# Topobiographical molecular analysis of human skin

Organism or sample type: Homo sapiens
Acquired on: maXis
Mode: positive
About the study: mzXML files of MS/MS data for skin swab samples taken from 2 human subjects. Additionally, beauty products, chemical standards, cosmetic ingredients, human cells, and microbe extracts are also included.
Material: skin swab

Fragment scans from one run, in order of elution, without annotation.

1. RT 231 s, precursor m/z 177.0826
**S, >30%** 105.033
**M, 5-30%** 93.068 103.054 106.034 106.988 115.007 116.057 119.085 123.025 123.042 124.046 126.098 127.006 129.024 135.043 137.093 147.031 149.057 151.031 165.040 170.044 171.043

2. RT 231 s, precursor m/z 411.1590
**S, >30%** 217.082
**M, 5-30%** 218.086 223.078 311.119 411.159
**W, <5%** 160.989 178.999 197.011 214.074 215.078 216.027 219.087 224.082 232.083 235.091 273.028 287.036 287.056 305.057 312.118 341.101 359.110

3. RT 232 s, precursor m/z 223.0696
**S, >30%** 105.033 120.090 143.091 160.989 178.997 185.014 190.075 190.997 191.104 192.073 194.969 196.976 197.010 207.137 209.007 213.088 214.076 214.140 215.021 220.081 221.077 221.111

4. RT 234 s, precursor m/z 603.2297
**S, >30%** 365.134
**M, 5-30%** 261.109 366.138
**W, <5%** 129.087 131.048 135.045 143.067 161.992 165.068 171.107 195.072 195.111 251.061 262.106 279.176 285.059 350.009 362.186 367.139 409.066 545.953 562.036

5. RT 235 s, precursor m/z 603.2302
**S, >30%** 365.134
**M, 5-30%** 261.110 366.138
**W, <5%** 105.034 107.044 123.082 167.108 201.128 262.110 263.104 299.181 301.206 317.185 337.103 363.178 367.140 402.115 440.155 448.760 482.173 508.799 587.526

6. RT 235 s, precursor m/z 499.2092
**S, >30%** 261.108 262.113
**M, 5-30%** 106.032 145.060 199.113 203.029 203.105 209.056 209.080 240.132 263.116 271.057 291.171 337.100 338.109 351.282 356.109 363.129 371.110 377.183 399.242 465.246

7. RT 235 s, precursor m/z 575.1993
**S, >30%** 261.109 337.103 365.134
**M, 5-30%** 125.095 263.110 327.137 338.106 339.116 366.134 573.306
**W, <5%** 141.093 149.060 162.098 234.086 264.104 273.189 297.082 335.180 340.247 348.189 353.103 473.127

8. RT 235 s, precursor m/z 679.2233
**S, >30%** 337.102 365.133
**M, 5-30%** 338.107 366.137 367.142
**W, <5%** 186.111 206.097 210.138 237.045 299.174 332.223 335.179 336.183 337.196 366.193 437.168 455.278 521.297 560.633 566.765 583.140 599.368

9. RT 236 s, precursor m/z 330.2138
**S, >30%** 105.032 149.059
**M, 5-30%** 150.061 191.041 197.114 209.115 211.079 287.131 293.173 295.186 298.906
**W, <5%** 97.096 100.045 147.042 155.104 163.072 210.111 213.056 277.209 289.048 308.912 313.052

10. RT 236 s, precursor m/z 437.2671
**S, >30%** 122.079 211.134 334.118 435.232 435.264
**M, 5-30%** 121.061 131.083 133.082 141.079 157.100 161.092 174.111 184.984 224.122 250.164 315.922 327.249 343.663 385.186 400.287 405.231 434.213

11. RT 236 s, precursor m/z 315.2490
**S, >30%** 149.058 212.199
**M, 5-30%** 105.032 150.061 177.089 213.202
**W, <5%** 106.034 153.089 155.142 178.091 191.072 192.084 197.115 207.132 213.024 214.200 267.114 279.186 282.110 289.934 295.116 313.160

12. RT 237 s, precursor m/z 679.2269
**S, >30%** 337.102 365.133 366.135
**M, 5-30%** 338.103 339.109
**W, <5%** 131.083 143.091 149.060 156.993 163.072 291.164 333.206 367.196 374.707 383.716 416.234 424.755 428.175 475.946 490.451 542.656 573.596
